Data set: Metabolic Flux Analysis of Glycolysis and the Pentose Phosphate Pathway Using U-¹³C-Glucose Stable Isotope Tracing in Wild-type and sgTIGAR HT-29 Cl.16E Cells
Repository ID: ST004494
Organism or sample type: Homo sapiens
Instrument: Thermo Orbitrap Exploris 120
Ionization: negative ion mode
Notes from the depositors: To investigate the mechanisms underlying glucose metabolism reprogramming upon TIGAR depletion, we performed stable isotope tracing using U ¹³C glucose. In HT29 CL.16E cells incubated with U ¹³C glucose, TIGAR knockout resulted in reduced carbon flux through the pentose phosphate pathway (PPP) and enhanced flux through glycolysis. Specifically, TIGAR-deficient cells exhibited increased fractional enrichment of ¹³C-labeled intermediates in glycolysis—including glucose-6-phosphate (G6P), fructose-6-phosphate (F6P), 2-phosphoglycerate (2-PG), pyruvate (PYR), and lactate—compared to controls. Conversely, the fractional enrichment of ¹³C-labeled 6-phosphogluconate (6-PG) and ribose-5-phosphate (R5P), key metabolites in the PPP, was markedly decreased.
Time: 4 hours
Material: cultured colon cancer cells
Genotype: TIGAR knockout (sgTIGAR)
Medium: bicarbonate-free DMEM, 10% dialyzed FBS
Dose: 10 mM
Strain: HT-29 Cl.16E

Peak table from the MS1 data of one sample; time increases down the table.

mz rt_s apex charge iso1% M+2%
374.094 251 6.8e5 1 12 -
116.929 251 6.2e5 - - -
347.075 251 5.8e5 1 15 34
385.131 251 3.1e5 - - -
165.040 251 2.5e5 - - -
366.121 251 1.9e5 - - -
239.077 251 1.2e6 - - -
149.046 251 8.6e5 - - -
146.966 251 7.9e5 - - -
220.008 251 2.7e5 - - -
158.939 251 2.3e5 - - -
245.095 251 1.9e5 - - -
119.035 251 1.8e5 - - -
441.193 251 1.3e6 1 6 -
436.177 251 1.0e6 - - -
128.035 251 7.6e5 - - -
311.098 251 5.1e5 1 9 -
161.046 251 3.5e5 - - -
358.135 251 3.0e5 - - -
167.066 251 2.7e5 - - -
113.024 251 1.7e5 - - -
276.070 251 1.4e6 - - -
159.002 251 1.2e6 - - -
280.083 251 7.2e5 - - -
114.056 251 5.0e5 - - -
158.043 251 4.6e5 - - -
271.091 251 4.5e5 - - -
460.167 251 3.3e5 - - -
241.093 251 1.9e5 - - -
119.048 251 1.8e5 - - -
101.981 251 1.7e5 - - -
232.091 252 1.8e6 - - -
341.094 252 1.5e6 - - -
564.137 252 1.1e6 - - -
176.010 252 9.9e5 - - -
646.140 252 9.0e5 - - -
482.134 252 7.9e5 - - -
603.078 252 4.5e5 - - -
521.074 252 3.7e5 - - -
229.081 252 3.3e5 - - -
119.017 252 3.2e5 - - -
170.043 252 2.5e5 - - -
485.003 252 9.9e5 - - -
708.047 252 9.7e5 - - -
173.053 252 8.6e5 - - -
583.069 252 6.8e5 - - -
501.065 252 6.5e5 - - -
462.037 252 4.0e5 - - -
560.103 252 3.6e5 - - -
386.042 252 3.5e5 - - -
178.007 252 2.8e5 - - -
1020.085 252 1.1e6 - - -
283.029 252 8.3e5 - - -
403.000 252 7.6e5 - - -
76.897 252 4.7e5 - - -
99.006 252 3.8e5 - - -
373.011 253 1.2e6 - - -
822.006 253 9.5e5 - - -
143.991 253 7.4e5 - - -
692.991 253 1.2e6 - - -
895.018 253 1.1e6 - - -
364.979 253 9.5e5 - - -
973.528 253 8.7e5 2 80 -
537.017 253 1.6e6 - - -
701.023 253 1.3e6 - - -
937.003 253 7.5e5 - - -
365.031 253 7.1e5 - - -
387.040 253 1.8e6 - - -
291.007 253 1.7e6 - - -
282.976 253 1.1e6 - - -
610.988 253 8.4e5 - - -
124.002 253 7.8e5 - - -
209.004 253 7.6e5 - - -
137.759 253 4.6e5 - - -
469.051 254 1.7e6 - - -
455.014 254 1.7e6 - - -
198.976 254 1.3e6 - - -
446.982 254 1.0e6 - - -
882.052 254 1.0e6 - - -
591.024 254 5.9e5 - - -
619.020 254 1.6e6 - - -
1043.552 254 1.6e6 - - -
469.012 254 1.2e6 - - -
293.005 254 8.8e5 - - -
1045.056 254 7.8e5 - - -
469.007 254 1.7e6 - - -
118.970 254 1.2e6 - - -
606.965 254 9.5e5 - - -
855.000 254 8.6e5 - - -
932.528 255 1.4e6 - - -
800.049 255 1.3e6 - - -
106.784 255 1.3e6 - - -
822.006 255 1.2e6 - - -
528.985 255 9.2e5 - - -
76.256 255 7.9e5 - - -
117.258 255 6.5e5 - - -
127.001 255 1.3e6 - - -
306.021 255 8.6e5 - - -
178.761 255 5.4e5 - - -
783.026 255 9.2e5 - - -
99.006 255 5.2e5 - - -
633.069 256 1.4e6 - - -
715.079 256 1.4e6 - - -
447.035 256 1.0e6 - - -
88.672 256 9.5e5 - - -
921.049 256 7.7e5 - - -
96.757 256 6.8e5 - - -
920.547 256 1.5e6 - - -
850.023 256 1.0e6 - - -
772.997 256 1.0e6 - - -
692.991 256 6.1e5 - - -
305.014 257 1.8e6 - - -
973.529 257 1.5e6 - - -
633.069 257 1.4e6 - - -
124.002 257 9.2e5 - - -
282.976 257 8.7e5 - - -
390.034 257 1.1e6 - - -
714.997 257 1.1e6 - - -
117.258 257 4.1e5 - - -
534.018 258 4.1e5 - - -
636.043 258 1.5e6 - - -
891.527 258 8.8e5 - - -
223.013 258 9.7e5 - - -
895.018 258 9.2e5 - - -
634.056 258 6.3e5 - - -
141.131 258 4.1e5 - - -
986.012 259 1.4e6 1 41 -
964.055 259 4.7e5 - - -
904.008 259 1.5e6 - - -
974.031 259 9.4e5 - - -
783.026 259 5.7e5 - - -
518.028 259 1.6e6 - - -
1014.531 259 1.5e6 - - -
272.019 259 5.8e5 - - -
96.757 259 5.4e5 - - -
846.040 259 7.8e5 - - -
928.041 259 5.6e5 - - -
575.997 259 5.6e5 - - -
76.256 259 5.4e5 - - -
202.076 259 4.0e5 - - -
879.071 259 3.6e5 - - -
740.003 260 1.0e6 - - -
85.004 260 3.1e5 - - -
633.067 260 9.2e5 - - -
141.024 260 5.4e5 - - -
158.260 260 3.3e5 - - -
116.973 260 1.4e6 - - -
591.025 260 1.0e6 - - -
1026.010 260 1.0e6 - - -
891.527 260 6.5e5 - - -
306.021 260 5.1e5 - - -
141.026 260 4.0e5 - - -
854.999 260 3.9e5 - - -
485.003 261 1.3e6 - - -
813.015 261 1.2e6 1 37 -
427.019 261 1.2e6 - - -
223.014 261 6.5e5 - - -
1045.055 261 4.5e5 - - -
944.509 261 6.9e5 - - -
551.059 261 9.9e5 - - -
780.001 261 6.7e5 - - -
554.007 261 5.9e5 - - -
241.093 261 4.9e5 - - -
741.005 261 4.9e5 - - -
903.508 261 4.6e5 - - -
850.524 261 3.3e5 - - -
364.979 262 4.7e5 - - -
410.987 262 1.4e6 - - -
1026.511 262 7.6e5 - - -
650.013 262 6.9e5 - - -
823.008 262 4.2e5 - - -
528.985 262 4.0e5 - - -
209.004 262 3.7e5 - - -
305.040 262 3.1e5 - - -
345.015 262 1.2e6 - - -
1015.032 262 4.9e5 - - -
100.335 262 2.3e5 - - -
283.029 263 7.9e5 - - -
307.998 263 7.2e5 - - -
263.012 263 6.4e5 - - -
636.010 263 5.5e5 - - -
99.006 263 5.0e5 - - -
320.997 263 3.9e5 - - -
120.032 263 2.5e5 - - -
492.990 263 1.6e6 - - -
341.109 263 1.5e6 1 23 -
944.007 263 1.1e6 - - -
403.000 263 9.4e5 - - -
365.031 263 6.2e5 - - -
914.986 263 5.8e5 - - -
905.011 263 3.5e5 - - -
1038.492 263 3.4e5 - - -
116.072 263 3.2e5 - - -
91.223 263 3.0e5 - - -
510.025 263 2.9e5 - - -
697.998 263 2.5e5 - - -
862.004 263 1.0e6 - - -
423.112 263 4.9e5 - - -
1027.012 263 2.5e5 - - -
335.148 263 2.0e5 - - -
